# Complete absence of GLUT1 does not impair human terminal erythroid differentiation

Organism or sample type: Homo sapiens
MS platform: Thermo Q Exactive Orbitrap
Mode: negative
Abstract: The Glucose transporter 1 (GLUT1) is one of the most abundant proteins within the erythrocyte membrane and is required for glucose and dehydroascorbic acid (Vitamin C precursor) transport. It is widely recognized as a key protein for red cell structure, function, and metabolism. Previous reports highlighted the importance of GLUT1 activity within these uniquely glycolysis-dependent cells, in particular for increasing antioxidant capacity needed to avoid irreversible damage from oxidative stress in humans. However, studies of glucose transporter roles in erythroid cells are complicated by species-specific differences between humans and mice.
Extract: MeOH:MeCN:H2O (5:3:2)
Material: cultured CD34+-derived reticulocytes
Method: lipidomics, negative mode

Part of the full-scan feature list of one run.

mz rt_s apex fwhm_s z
666.060 130 1.4e5 5 1
593.027 130 3.6e4 2 -
368.148 130 3.2e4 5 -
384.143 130 3.0e4 5 -
571.290 130 2.9e4 2 -
369.276 130 2.1e4 2 -
894.157 130 1.1e4 4 -
431.316 131 5.8e4 2 -
406.242 131 4.5e4 2 -
552.331 131 2.9e4 7 -
809.391 131 2.6e4 3 1
549.343 131 2.4e4 2 -
495.274 131 2.2e4 2 -
382.242 131 1.5e4 2 -
403.195 131 2.6e4 4 -
510.320 131 2.2e4 5 -
479.301 131 2.1e4 2 -
340.096 131 1.3e4 2 -
240.925 131 9.8e3 5 -
566.310 132 4.4e4 2 -
439.285 132 3.7e4 2 -
613.033 132 3.3e4 3 -
312.255 132 3.1e4 2 -
455.281 132 2.8e4 2 -
225.161 132 9.8e3 3 -
669.401 132 1.1e5 2 -
265.181 132 8.2e4 3 -
482.349 132 8.1e4 2 -
585.344 132 5.5e4 3 -
615.297 132 5.5e4 3 1
506.349 132 4.9e4 2 -
624.316 132 2.8e4 3 -
476.205 132 2.5e4 4 -
460.211 132 2.4e4 4 -
211.097 132 1.0e4 5 -
450.263 133 1.8e5 3 -
376.253 133 4.7e4 3 -
276.161 133 2.8e4 2 -
243.894 133 2.6e4 4 -
199.901 133 1.7e4 19 -
619.349 133 1.6e4 6 -
147.055 133 1.5e4 10 -
224.032 133 1.2e4 7 -
243.197 133 9.9e3 4 -
450.359 134 9.5e4 3 1
522.283 134 7.6e4 3 -
373.045 134 4.9e4 4 -
397.307 134 4.6e4 2 -
597.305 134 3.9e4 3 -
576.295 134 2.7e4 7 -
150.008 134 2.6e4 4 -
181.086 134 1.1e4 7 -
683.323 134 5.6e4 3 1
166.039 134 4.4e4 3 -
234.150 134 4.1e4 2 -
403.231 134 3.9e4 2 -
575.341 134 3.8e4 3 -
401.164 134 3.1e4 3 -
323.259 134 1.7e4 5 -
221.118 134 1.6e4 2 -
231.943 134 1.4e4 5 -
291.197 134 1.7e5 2 1
638.331 134 1.3e5 3 1
639.263 134 3.0e4 2 -
699.321 134 2.7e4 2 -
626.347 134 2.6e4 4 -
275.202 134 2.3e4 6 -
307.195 135 8.7e4 3 1
309.244 135 3.8e4 7 -
420.179 135 3.3e4 5 -
436.174 135 2.8e4 5 -
481.296 135 2.5e4 2 -
255.228 135 2.3e4 4 -
750.408 135 1.9e4 2 -
380.246 135 1.7e4 2 -
582.282 135 3.1e4 4 -
584.290 135 3.1e4 2 -
313.275 135 2.5e4 4 -
173.081 135 2.5e4 29 -
202.029 135 2.3e4 6 -
630.342 135 2.0e4 2 -
237.186 135 1.8e4 13 -
231.143 135 1.6e4 13 -
210.113 135 1.4e4 14 -
208.109 135 1.2e4 9 -
425.258 136 1.7e5 2 1
415.263 136 1.0e5 2 -
424.178 136 6.9e4 3 1
421.203 136 6.8e4 3 -
380.148 136 5.1e4 4 -
136.056 136 4.8e4 2 -
329.249 136 4.1e4 2 -
409.236 136 4.1e4 3 -
355.285 136 3.6e4 3 -
311.259 136 3.6e4 17 -
557.335 136 3.6e4 3 -
397.223 136 3.1e4 2 -
396.143 136 2.8e4 7 -
267.233 136 2.0e4 13 -
183.011 136 2.0e4 2 -
221.081 136 1.6e4 34 -
701.332 136 1.5e4 4 -
243.124 136 1.4e4 27 -
167.090 136 1.3e4 9 -
220.873 136 1.2e4 10 -
504.309 136 1.6e5 3 1
469.284 136 9.1e4 2 -
219.875 136 6.7e4 38 -
513.309 136 5.4e4 2 -
429.286 136 5.0e4 3 -
340.116 136 4.7e4 4 -
660.349 136 3.5e4 2 -
581.320 136 3.2e4 3 -
357.192 136 2.9e4 4 -
606.342 136 2.7e4 2 -
356.112 136 2.6e4 4 -
295.189 136 1.7e4 2 -
201.905 136 1.5e4 11 -
449.327 136 1.3e4 5 -
284.162 136 1.3e4 3 -
142.086 136 1.2e4 4 -
243.887 136 1.2e4 4 -
140.082 136 1.1e4 3 -
417.211 137 1.5e5 4 1
537.322 137 1.4e5 2 1
600.319 137 4.7e4 2 -
358.242 137 2.9e4 2 -
195.855 137 2.4e4 38 -
343.249 137 2.3e4 2 -
703.406 137 2.0e4 2 -
251.129 137 1.3e4 7 -
465.322 137 1.0e5 4 1
271.137 137 2.7e4 2 -
572.336 137 1.9e4 2 -
597.344 137 1.1e5 4 1
575.283 137 3.0e4 2 -
650.404 137 2.6e4 2 -
817.158 137 1.7e4 7 -
595.121 137 1.2e4 5 -
528.273 138 1.6e5 3 1
305.249 138 1.3e5 3 -
313.239 138 7.5e4 4 -
568.982 138 4.1e4 2 -
266.103 138 3.1e4 3 -
536.336 138 2.9e4 3 -
629.003 138 2.8e4 3 -
159.065 138 1.4e4 13 -
211.929 138 1.3e4 4 -
395.208 139 1.4e5 3 -
458.349 139 1.4e5 3 1
524.336 139 9.6e4 5 -
566.347 139 4.9e4 3 -
666.363 139 4.2e4 2 -
435.251 139 3.5e4 3 -
660.338 139 2.6e4 4 -
1093.613 139 2.5e4 3 1
255.219 139 1.8e4 16 -
239.140 139 1.8e4 37 -
298.047 139 1.7e4 2 -
139.075 139 1.4e4 12 -
450.298 139 1.4e4 3 -
242.140 139 1.1e4 2 -
759.342 139 1.5e5 2 1
339.290 139 1.2e5 3 1
629.370 139 1.1e5 2 -
525.342 139 9.3e4 3 1
743.381 139 6.6e4 2 1
692.365 139 4.1e4 2 -
528.318 139 3.2e4 4 -
628.362 139 2.3e4 4 -
323.259 139 1.8e4 4 -
1116.213 139 1.7e4 13 -
745.139 139 1.7e4 36 -
1176.180 139 1.4e4 13 -
141.055 139 1.3e4 3 -
157.050 139 1.2e4 4 -
384.258 140 4.9e4 2 -
351.221 140 4.7e4 3 -
321.220 140 4.0e4 5 -
237.113 140 2.5e4 5 -
363.221 140 2.2e4 2 -
876.146 140 1.7e4 50 -
811.533 140 1.5e4 7 -
238.948 140 1.4e4 36 -
201.149 140 1.3e4 5 -
380.257 140 1.4e5 14 -
664.420 140 1.3e5 2 1
251.201 140 3.9e4 5 -
571.327 140 1.7e4 6 -
229.108 140 1.3e4 7 -
369.312 140 6.4e4 2 -
333.244 140 4.5e4 3 -
386.328 140 4.4e4 2 -
431.227 140 2.2e4 4 -
447.311 140 2.0e4 2 -
343.177 140 2.0e4 2 -
682.358 140 1.6e4 2 -
712.368 140 1.6e4 2 -
755.438 141 1.3e5 2 1
457.365 141 5.7e4 2 -
